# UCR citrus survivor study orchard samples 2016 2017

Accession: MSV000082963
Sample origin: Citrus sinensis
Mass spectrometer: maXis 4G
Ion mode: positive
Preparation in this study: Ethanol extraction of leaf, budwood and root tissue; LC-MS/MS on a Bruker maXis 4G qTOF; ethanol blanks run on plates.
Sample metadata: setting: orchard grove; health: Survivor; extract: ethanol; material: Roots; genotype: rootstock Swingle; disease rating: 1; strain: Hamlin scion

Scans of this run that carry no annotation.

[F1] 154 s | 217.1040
mass/charge | int
134.061 | 100
121.066 | 95
122.068 | 16
217.104 | 14
135.062 | 9
170.040 | 5
128.071 | 4

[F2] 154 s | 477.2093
mass/charge | int
183.114 | 100
165.103 | 59
477.206 | 30
345.169 | 23
133.050 | 11
209.154 | 11
115.040 | 10
137.109 | 8
97.029 | 8
127.040 | 8
227.166 | 7
392.135 | 6
145.052 | 5
166.102 | 5

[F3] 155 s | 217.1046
mass/charge | int
121.065 | 100
134.060 | 72
114.871 | 19
189.099 | 9
174.069 | 9
122.063 | 8
158.997 | 8
173.049 | 8
116.049 | 7
139.114 | 7
204.059 | 7
139.099 | 6
185.051 | 6
104.049 | 6

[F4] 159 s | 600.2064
mass/charge | int
232.097 | 100
600.206 | 59
121.029 | 22
264.125 | 21
394.152 | 19
207.064 | 14
190.089 | 11
223.094 | 9
189.078 | 8
218.124 | 8
167.071 | 7
429.051 | 7
233.107 | 6
147.048 | 6

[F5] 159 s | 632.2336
mass/charge | int
264.124 | 100
632.236 | 44
265.125 | 22
207.067 | 9
383.132 | 8
189.056 | 7
207.035 | 6
177.059 | 5
539.231 | 5
369.103 | 5
218.083 | 4
205.074 | 4
161.184 | 4
313.147 | 4

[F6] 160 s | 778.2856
mass/charge | int
778.284 | 100
649.253 | 17
145.064 | 11
413.201 | 9
207.069 | 8
453.211 | 8
447.125 | 7
605.258 | 7
177.053 | 7
185.100 | 6
631.239 | 6
377.146 | 6
219.041 | 5
274.106 | 5

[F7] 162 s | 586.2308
mass/charge | int
380.170 | 100
586.228 | 93
207.066 | 31
261.078 | 29
218.120 | 23
381.175 | 23
175.043 | 18
219.123 | 11
336.144 | 7
147.048 | 6
274.070 | 6
342.104 | 6
583.193 | 6
583.280 | 6

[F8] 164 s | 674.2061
mass/charge | int
674.202 | 100
213.092 | 84
375.146 | 24
207.068 | 21
630.213 | 18
347.074 | 15
195.083 | 13
196.082 | 11
121.064 | 11
185.099 | 11
631.221 | 11
170.068 | 10
144.054 | 9
249.112 | 9

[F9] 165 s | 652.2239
mass/charge | int
224.108 | 100
242.118 | 75
347.078 | 52
105.033 | 21
243.124 | 19
209.083 | 11
207.068 | 10
131.049 | 9
510.131 | 9
332.056 | 8
225.116 | 8
85.029 | 8
177.055 | 7
337.106 | 7

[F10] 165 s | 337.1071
mass/charge | int
337.106 | 100
294.907 | 12
160.046 | 12
175.042 | 11
234.957 | 10
284.935 | 10
121.102 | 9
207.060 | 9
253.066 | 9
244.990 | 9
296.282 | 9
120.086 | 9
213.078 | 9
283.059 | 9

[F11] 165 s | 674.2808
mass/charge | int
213.092 | 100
674.283 | 83
214.098 | 24
121.066 | 18
375.151 | 13
195.083 | 12
167.087 | 10
170.073 | 8
138.089 | 7
357.135 | 7
207.065 | 6
185.096 | 6
563.216 | 5
171.086 | 5

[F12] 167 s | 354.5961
mass/charge | int
343.088 | 100
303.086 | 83
334.083 | 46
325.079 | 45
177.056 | 43
304.093 | 23
335.086 | 19
253.063 | 16
154.021 | 15
341.027 | 15
320.857 | 14
251.025 | 14
301.082 | 14
153.020 | 13

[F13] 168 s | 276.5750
mass/charge | int
207.067 | 100
175.042 | 53
256.062 | 36
222.048 | 34
203.025 | 29
147.045 | 25
265.067 | 22
221.034 | 21
143.003 | 17
161.012 | 15
208.070 | 12
119.050 | 10
263.042 | 9
179.024 | 9

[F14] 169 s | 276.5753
mass/charge | int
207.066 | 100
175.039 | 44
256.063 | 29
265.068 | 28
221.034 | 27
222.046 | 21
203.025 | 20
147.044 | 19
119.049 | 15
179.024 | 12
124.994 | 12
161.014 | 11
208.068 | 9
143.004 | 9

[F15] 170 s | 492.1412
mass/charge | int
207.067 | 100
409.111 | 39
369.119 | 20
175.039 | 19
208.070 | 11
147.046 | 8
247.096 | 6
351.111 | 6
492.145 | 5
440.118 | 5
410.115 | 4
177.056 | 4

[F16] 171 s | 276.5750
mass/charge | int
207.066 | 100
175.038 | 46
203.026 | 21
256.053 | 20
231.054 | 17
265.068 | 17
147.045 | 17
222.048 | 15
252.967 | 14
245.036 | 14
179.070 | 14
234.953 | 13
124.989 | 12
263.046 | 12

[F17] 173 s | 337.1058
mass/charge | int
337.105 | 100
304.138 | 17
238.104 | 17
207.066 | 14
295.143 | 13
305.058 | 11
281.004 | 11
296.038 | 11
231.103 | 10
281.292 | 10
316.160 | 10
185.045 | 10
321.107 | 10
205.102 | 9

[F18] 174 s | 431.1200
mass/charge | int
183.067 | 100
165.057 | 15
431.122 | 12
184.068 | 11
137.059 | 6
141.055 | 4

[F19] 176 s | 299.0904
mass/charge | int
299.093 | 100
214.055 | 16
95.088 | 13
247.088 | 13
287.048 | 12
196.207 | 12
152.043 | 12
130.160 | 12
175.017 | 11
297.168 | 11
268.907 | 11
164.081 | 11
181.085 | 10
238.213 | 10

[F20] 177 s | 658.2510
mass/charge | int
658.250 | 100
290.142 | 80
272.130 | 33
349.079 | 22
348.082 | 16
207.063 | 14
218.082 | 13
347.077 | 12
291.145 | 9
127.043 | 8
656.233 | 8
242.083 | 8
175.038 | 7
332.038 | 6

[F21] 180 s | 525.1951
mass/charge | int
525.198 | 100
275.098 | 31
523.215 | 26
229.088 | 19
207.066 | 16
522.130 | 16
245.087 | 14
203.179 | 14
145.031 | 12
177.059 | 11
216.076 | 11
283.049 | 11
289.045 | 11
386.025 | 11

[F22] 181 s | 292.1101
mass/charge | int
292.109 | 100
221.043 | 48
177.005 | 19
247.092 | 14
220.998 | 14
270.095 | 14
189.075 | 13
207.069 | 13
171.023 | 12
205.034 | 11
134.109 | 11
159.000 | 11
206.060 | 11
158.083 | 10

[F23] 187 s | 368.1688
mass/charge | int
207.067 | 100
147.043 | 39
350.156 | 34
359.167 | 31
208.050 | 24
241.035 | 23
250.079 | 22
337.112 | 21
351.105 | 21
253.118 | 20
257.093 | 20
350.673 | 20
179.072 | 19
279.036 | 19

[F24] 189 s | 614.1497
mass/charge | int
273.060 | 100
614.147 | 78
177.034 | 52
249.037 | 44
289.054 | 38
580.142 | 30
231.044 | 20
189.054 | 20
130.052 | 16
274.059 | 15
207.065 | 15
247.042 | 14
131.046 | 10
233.056 | 9

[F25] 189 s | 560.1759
mass/charge | int
192.066 | 100
207.067 | 60
193.071 | 21
177.045 | 18
208.070 | 15
175.040 | 13
369.126 | 11
147.046 | 8
267.065 | 5
89.111 | 4
289.142 | 4

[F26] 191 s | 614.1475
mass/charge | int
273.058 | 100
207.066 | 75
249.037 | 63
177.034 | 60
289.055 | 47
614.147 | 41
369.121 | 31
175.037 | 30
208.068 | 30
190.061 | 29
596.141 | 24
201.053 | 22
146.011 | 22
231.044 | 22

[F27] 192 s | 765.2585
mass/charge | int
701.214 | 100
702.214 | 27
483.207 | 17
439.220 | 15
457.227 | 11
421.205 | 10
719.234 | 10
581.170 | 9
501.222 | 9
762.284 | 8
599.180 | 7
537.181 | 6
465.193 | 6
703.220 | 6

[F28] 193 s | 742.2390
mass/charge | int
531.209 | 100
165.094 | 68
225.113 | 58
369.152 | 53
207.064 | 52
513.195 | 41
495.188 | 37
514.206 | 32
701.234 | 31
161.099 | 28
740.239 | 28
207.099 | 25
203.067 | 25
532.212 | 24

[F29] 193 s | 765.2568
mass/charge | int
701.216 | 100
702.220 | 26
439.215 | 19
493.161 | 14
207.064 | 14
457.231 | 13
501.211 | 13
563.163 | 11
703.218 | 11
421.206 | 11
762.290 | 9
537.175 | 8
465.187 | 8
720.235 | 7

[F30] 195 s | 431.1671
mass/charge | int
183.114 | 100
184.118 | 13
431.167 | 11
168.092 | 5
256.136 | 4

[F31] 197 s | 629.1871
mass/charge | int
207.066 | 100
208.067 | 24
147.043 | 18
380.184 | 13
175.038 | 12
626.260 | 11
409.112 | 10
148.047 | 9
262.110 | 9
515.169 | 8
265.102 | 8
627.262 | 8
177.046 | 7
605.097 | 6

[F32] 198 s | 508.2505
mass/charge | int
508.251 | 100
159.091 | 24
207.069 | 17
177.053 | 15
451.708 | 15
289.052 | 14
166.067 | 13
464.219 | 12
387.176 | 12
340.153 | 11
395.652 | 11
289.072 | 11
183.065 | 10
130.061 | 9

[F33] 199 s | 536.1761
mass/charge | int
536.179 | 100
207.068 | 82
288.118 | 34
147.045 | 18
299.086 | 17
208.064 | 15
289.196 | 14
317.104 | 13
136.068 | 12
175.042 | 12
177.051 | 10
521.031 | 10
113.018 | 10
119.049 | 10

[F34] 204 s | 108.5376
mass/charge | int
96.008 | 100
87.005 | 50
105.028 | 41
96.123 | 21

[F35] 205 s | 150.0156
mass/charge | int
150.016 | 100
146.028 | 11
148.127 | 11
147.080 | 10
132.003 | 9
126.994 | 8
86.994 | 5

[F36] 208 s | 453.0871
mass/charge | int
203.072 | 100
245.083 | 47
204.074 | 11
187.043 | 10
175.040 | 9
246.084 | 6

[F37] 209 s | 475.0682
mass/charge | int
475.067 | 100
203.071 | 19
267.066 | 8
286.080 | 7
473.225 | 5
175.038 | 5
212.150 | 5
187.148 | 5
220.097 | 4
454.218 | 4
343.058 | 4
347.241 | 4
369.121 | 4
285.073 | 4

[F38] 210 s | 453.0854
mass/charge | int
203.072 | 100
245.082 | 44
204.074 | 12
187.039 | 10
288.090 | 10
246.086 | 7
175.038 | 6
289.091 | 5

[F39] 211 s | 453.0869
mass/charge | int
203.074 | 100
245.083 | 31
288.090 | 28
175.042 | 19
289.090 | 15
451.136 | 13
207.071 | 13
418.100 | 13
377.158 | 12
119.053 | 11
250.280 | 10
450.130 | 10
451.236 | 10
288.057 | 9

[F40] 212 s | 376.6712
mass/charge | int
376.670 | 100
354.658 | 34
355.159 | 13
374.199 | 12
340.661 | 7
230.122 | 6
362.668 | 4
335.653 | 4
367.668 | 3
355.655 | 3
215.106 | 3
272.130 | 3
231.827 | 2
375.141 | 2

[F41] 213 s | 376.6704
mass/charge | int
376.671 | 100
354.658 | 32
355.160 | 14
340.662 | 4
367.669 | 4
230.120 | 4
341.165 | 4
292.135 | 3
272.125 | 3
374.192 | 2
263.105 | 2
172.077 | 2
353.669 | 2
355.661 | 2

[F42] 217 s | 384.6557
mass/charge | int
384.658 | 100
207.066 | 21
340.134 | 20
105.032 | 19
175.042 | 16
265.106 | 13
363.149 | 13
376.162 | 13
107.050 | 11
349.151 | 11
331.074 | 9
332.105 | 8
320.134 | 8
150.971 | 7

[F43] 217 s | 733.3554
mass/charge | int
714.382 | 100
692.340 | 83
715.382 | 46
733.363 | 45
376.668 | 41
693.336 | 26
708.375 | 24
377.174 | 22
664.339 | 21
207.065 | 18
518.265 | 10
354.656 | 8
714.322 | 7
459.287 | 7

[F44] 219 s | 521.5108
mass/charge | int
256.133 | 100
274.145 | 41
226.085 | 27
507.482 | 25
516.509 | 25
498.494 | 23
161.134 | 21
285.066 | 19
502.159 | 19
399.087 | 17
137.060 | 17
224.114 | 17
257.135 | 17
275.151 | 17

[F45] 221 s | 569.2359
mass/charge | int
465.224 | 100
567.348 | 99
569.241 | 66
454.268 | 33
355.197 | 24
327.205 | 22
224.103 | 22
242.116 | 21
466.225 | 19
507.244 | 19
548.719 | 15
539.346 | 15
557.233 | 13
443.127 | 13

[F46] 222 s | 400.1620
mass/charge | int
134.060 | 100
400.163 | 35
296.117 | 22
135.062 | 13
152.075 | 6
353.025 | 6
212.026 | 5
247.123 | 5
325.073 | 5
133.102 | 5
172.126 | 5
262.126 | 5
360.887 | 5
355.894 | 4

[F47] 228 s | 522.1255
mass/charge | int
274.073 | 100
522.127 | 42
275.077 | 16
281.079 | 14
228.107 | 11
256.135 | 8
231.054 | 7
507.491 | 7
390.121 | 6
286.068 | 6
277.185 | 5
174.063 | 5
281.029 | 5
498.484 | 5

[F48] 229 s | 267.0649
mass/charge | int
267.065 | 100
265.070 | 4
190.971 | 3
207.051 | 3
180.979 | 3
192.113 | 3
237.047 | 3
163.114 | 3
223.089 | 3
177.148 | 2
159.068 | 2
250.083 | 2
184.078 | 2
120.079 | 2

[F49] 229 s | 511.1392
mass/charge | int
267.064 | 100
268.069 | 23
285.075 | 13
359.190 | 7
507.505 | 7
508.209 | 5
508.244 | 5
509.236 | 5
265.108 | 5
213.091 | 4

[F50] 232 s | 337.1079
mass/charge | int
337.103 | 100
315.068 | 8
282.071 | 7
227.119 | 5
294.915 | 5
316.068 | 5
207.116 | 4
317.932 | 4
319.286 | 4
326.143 | 4
303.228 | 4
287.129 | 4
320.985 | 4
324.068 | 4

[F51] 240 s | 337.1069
mass/charge | int
337.104 | 100
91.055 | 12
212.076 | 9
303.131 | 9
169.995 | 8
163.077 | 8
317.102 | 8
212.112 | 7
273.113 | 7
277.038 | 7
258.899 | 7
278.911 | 7
152.031 | 6
252.765 | 6

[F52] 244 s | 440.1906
mass/charge | int
440.194 | 100
145.051 | 14
220.076 | 10
267.124 | 9
305.085 | 9
329.148 | 8
350.162 | 8
404.187 | 8
127.044 | 7
145.028 | 7
277.081 | 7
358.382 | 7
378.379 | 7
279.042 | 7

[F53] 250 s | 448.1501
mass/charge | int
396.147 | 100
426.155 | 50
396.652 | 49
426.656 | 39
279.042 | 39
170.997 | 15
133.101 | 15
448.153 | 15
189.006 | 14
333.136 | 13
95.047 | 13
243.022 | 13
174.040 | 11
427.164 | 11

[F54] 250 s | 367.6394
mass/charge | int
307.121 | 100
325.130 | 87
177.008 | 66
316.129 | 44
116.987 | 28
219.024 | 28
98.974 | 22
158.996 | 17
327.060 | 15
219.074 | 15
185.097 | 12
351.235 | 12
197.090 | 12
308.133 | 12

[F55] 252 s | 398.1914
mass/charge | int
398.192 | 100
389.186 | 8
389.678 | 6
383.687 | 4
376.188 | 4
384.707 | 4
293.143 | 4
319.155 | 3
383.181 | 3
199.125 | 3
367.171 | 3
381.178 | 3
368.665 | 3
243.120 | 3

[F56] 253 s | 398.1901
mass/charge | int
398.191 | 100
389.686 | 10
389.182 | 7
383.176 | 5
284.129 | 4
271.123 | 4
287.138 | 3
130.068 | 3
349.113 | 3
390.180 | 3
276.037 | 3
262.120 | 3
264.122 | 3
300.130 | 3

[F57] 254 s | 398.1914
mass/charge | int
398.190 | 100
315.157 | 12
317.129 | 10
205.103 | 9
209.013 | 7
250.045 | 6
365.658 | 6
355.933 | 6
130.065 | 6
320.163 | 6
263.103 | 5
324.125 | 5
355.834 | 5
361.943 | 5

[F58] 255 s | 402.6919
mass/charge | int
402.694 | 100
389.198 | 8
145.045 | 7
221.083 | 7
140.988 | 7
177.010 | 6
347.121 | 6
368.064 | 6
337.136 | 6
93.067 | 6
276.108 | 6
161.060 | 6
393.158 | 6
333.047 | 6

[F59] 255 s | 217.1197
mass/charge | int
217.122 | 100
161.039 | 13
150.067 | 11
184.064 | 11
174.965 | 9
170.031 | 8
157.066 | 7
167.040 | 7
182.054 | 7
193.002 | 6
189.057 | 6
157.092 | 5
180.922 | 5
181.084 | 5

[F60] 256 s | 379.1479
mass/charge | int
347.128 | 100
177.009 | 57
316.128 | 55
307.121 | 45
325.131 | 35
158.997 | 24
98.976 | 21
338.121 | 15
195.020 | 14
348.132 | 10
285.115 | 8
116.986 | 8
235.107 | 8
325.213 | 7

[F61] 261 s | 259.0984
mass/charge | int
259.099 | 100
252.952 | 15
229.051 | 11
199.076 | 8
246.080 | 8
217.043 | 6
189.055 | 5
250.079 | 5
193.051 | 5
185.084 | 5
227.074 | 5
234.934 | 4
192.044 | 4
213.044 | 4

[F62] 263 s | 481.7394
mass/charge | int
481.739 | 100
472.737 | 13
467.739 | 7
466.738 | 5
452.736 | 5
473.232 | 3
467.233 | 3
473.737 | 3
368.655 | 3
450.743 | 3
367.691 | 3
305.118 | 2
474.742 | 2
459.234 | 2

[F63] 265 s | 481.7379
mass/charge | int
481.737 | 100
472.731 | 18
466.738 | 6
411.204 | 6
356.198 | 6
467.742 | 5
181.030 | 5
408.669 | 5
364.697 | 5
210.143 | 5
344.164 | 4
370.181 | 4
416.214 | 4
474.661 | 4

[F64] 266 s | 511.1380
mass/charge | int
511.135 | 100
251.067 | 9
243.105 | 7
441.089 | 6
478.493 | 5
433.175 | 5
371.682 | 5
411.147 | 5
386.668 | 5
105.031 | 5
131.003 | 5
308.092 | 5
282.071 | 5
509.242 | 5

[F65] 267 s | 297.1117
mass/charge | int
297.110 | 100
253.958 | 5
195.031 | 5
241.074 | 5
137.096 | 4
250.953 | 4
224.048 | 4
276.123 | 4
182.027 | 4
216.945 | 4
173.062 | 4
268.896 | 4
109.102 | 4
193.053 | 4

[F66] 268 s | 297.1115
mass/charge | int
297.112 | 100
283.101 | 5
207.084 | 5
252.964 | 4
259.070 | 4
132.942 | 4
194.043 | 4
278.220 | 4
282.090 | 4
294.110 | 4
232.091 | 3
248.954 | 3
275.740 | 3
158.061 | 3

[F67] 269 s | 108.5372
mass/charge | int
87.004 | 100
87.043 | 36
86.004 | 20
99.950 | 19

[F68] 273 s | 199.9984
mass/charge | int
199.999 | 100
176.979 | 74
194.988 | 29
176.012 | 28
175.973 | 24
169.029 | 14
108.961 | 13
125.004 | 13
155.142 | 13
129.026 | 13
125.061 | 11
148.020 | 11
191.034 | 11
135.944 | 10

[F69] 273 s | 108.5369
mass/charge | int
98.512 | 100
96.012 | 34
87.005 | 30
97.515 | 13
77.997 | 12
99.445 | 8
100.792 | 7
88.432 | 5

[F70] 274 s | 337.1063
mass/charge | int
337.108 | 100
294.928 | 9
209.100 | 8
282.059 | 8
197.086 | 6
159.058 | 6
283.112 | 6
149.103 | 6
225.059 | 6
335.171 | 6
133.071 | 5
177.036 | 5
282.094 | 5
235.045 | 5

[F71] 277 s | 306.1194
mass/charge | int
283.102 | 100
267.065 | 90
291.075 | 59
252.104 | 39
187.041 | 33
243.098 | 33
245.085 | 31
186.084 | 29
273.070 | 27
217.104 | 26
282.064 | 25
253.097 | 23
152.955 | 22
189.064 | 21

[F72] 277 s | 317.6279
mass/charge | int
283.104 | 100
238.106 | 77
229.102 | 55
243.097 | 49
295.113 | 43
274.098 | 42
252.106 | 40
217.120 | 35
253.097 | 30
234.094 | 27
217.094 | 27
265.091 | 24
197.092 | 21
231.099 | 20

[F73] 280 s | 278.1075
mass/charge | int
166.051 | 100
121.028 | 19
113.061 | 17
167.052 | 12
235.951 | 5
252.961 | 5
220.134 | 5
84.876 | 4

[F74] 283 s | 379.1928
mass/charge | int
159.009 | 100
379.193 | 30
95.010 | 13
160.012 | 9
266.071 | 6

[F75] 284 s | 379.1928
mass/charge | int
159.010 | 100
379.188 | 32
95.010 | 11
160.009 | 6

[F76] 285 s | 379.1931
mass/charge | int
159.009 | 100
175.042 | 13
161.009 | 11
305.065 | 9
187.042 | 8
231.099 | 8
95.011 | 7
359.658 | 7
296.090 | 6
189.078 | 5
367.136 | 5
211.035 | 5
366.938 | 5
374.095 | 5

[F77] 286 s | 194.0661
mass/charge | int
171.052 | 100
180.057 | 57
162.045 | 22
179.045 | 21
175.040 | 19
135.046 | 17
170.049 | 13
147.044 | 12
187.040 | 12
164.809 | 11
143.021 | 10
153.042 | 10
170.962 | 10
161.068 | 9

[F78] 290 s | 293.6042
mass/charge | int
282.096 | 100
252.150 | 39
147.091 | 20
175.038 | 18
291.099 | 13
196.149 | 12
239.099 | 12
203.097 | 12
175.130 | 12
260.094 | 12
244.084 | 12
284.829 | 12
131.000 | 11
273.091 | 10

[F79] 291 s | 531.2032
mass/charge | int
493.182 | 100
499.181 | 60
501.184 | 44
477.186 | 44
490.179 | 43
499.682 | 36
486.191 | 33
477.691 | 25
490.677 | 24
161.060 | 19
494.187 | 19
483.173 | 15
500.186 | 14
508.194 | 13

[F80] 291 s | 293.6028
mass/charge | int
282.092 | 100
95.014 | 21
181.105 | 18
252.152 | 17
251.061 | 16
220.089 | 15
175.056 | 15
281.824 | 15
92.985 | 13
281.117 | 13
180.065 | 13
122.095 | 12
287.743 | 12
224.064 | 12

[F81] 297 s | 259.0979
mass/charge | int
259.100 | 100
254.959 | 14
205.049 | 12
229.052 | 12
227.069 | 12
252.946 | 9
252.962 | 9
217.053 | 8
189.054 | 6
234.942 | 6
188.046 | 6
197.100 | 6
202.030 | 6
237.049 | 5

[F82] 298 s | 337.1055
mass/charge | int
337.108 | 100
294.079 | 13
128.063 | 8
280.928 | 7
296.920 | 7
271.100 | 6
285.068 | 6
294.130 | 6
306.108 | 5
307.917 | 5
219.062 | 4
230.088 | 4
298.070 | 4
299.894 | 4

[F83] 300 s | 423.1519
mass/charge | int
423.152 | 100
383.149 | 66
130.064 | 46
405.108 | 28
400.096 | 19
131.076 | 14
225.135 | 14
179.036 | 14
223.130 | 13
421.163 | 13
346.113 | 12
282.101 | 12
359.127 | 12
239.118 | 12

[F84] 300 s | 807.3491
mass/charge | int
807.348 | 100
537.214 | 30
449.305 | 24
159.093 | 23
805.294 | 21
337.104 | 19
272.090 | 19
207.066 | 18
312.125 | 18
476.964 | 17
157.022 | 16
297.119 | 15
132.079 | 14
474.198 | 14

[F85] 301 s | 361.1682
mass/charge | int
258.114 | 100
289.109 | 81
233.047 | 49
361.171 | 46
315.160 | 25
259.118 | 22
276.120 | 21
247.062 | 21
204.067 | 15
290.114 | 13
301.139 | 13
273.113 | 11
178.052 | 9
205.067 | 9

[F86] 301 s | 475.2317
mass/charge | int
415.213 | 100
475.238 | 81
353.174 | 39
371.185 | 35
416.216 | 29
473.227 | 23
239.130 | 20
133.119 | 19
468.457 | 18
417.224 | 18
260.141 | 17
219.180 | 17
322.162 | 16
360.200 | 16

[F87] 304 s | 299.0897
mass/charge | int
287.081 | 100
272.059 | 57
286.072 | 18
258.082 | 17
244.059 | 15
257.067 | 15
269.073 | 10
253.048 | 8
299.092 | 8
239.113 | 8
257.038 | 7
181.048 | 7
200.136 | 7
156.049 | 7

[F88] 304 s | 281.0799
mass/charge | int
281.080 | 100
261.267 | 2
155.116 | 2
279.126 | 2
203.031 | 1
114.066 | 1
117.982 | 1
175.041 | 1
209.187 | 1
246.092 | 1
93.069 | 1
250.971 | 1
264.052 | 1
189.046 | 1

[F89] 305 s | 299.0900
mass/charge | int
287.081 | 100
244.061 | 37
241.078 | 27
258.087 | 25
257.065 | 24
247.085 | 22
297.098 | 20
286.071 | 19
129.077 | 18
232.975 | 17
251.919 | 15
265.066 | 14
281.095 | 14
127.108 | 14

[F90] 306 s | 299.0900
mass/charge | int
287.079 | 100
244.062 | 30
272.057 | 30
258.078 | 18
259.082 | 18
287.032 | 14
285.060 | 13
248.117 | 12
265.074 | 12
283.058 | 12
290.998 | 11
296.086 | 11
230.925 | 10
232.953 | 10

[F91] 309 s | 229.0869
mass/charge | int
229.088 | 100
175.039 | 23
159.036 | 10
131.049 | 8
161.062 | 6
172.050 | 5
185.068 | 4
193.972 | 4
152.063 | 4
213.053 | 4
105.033 | 4
188.812 | 4
199.041 | 4
200.040 | 4
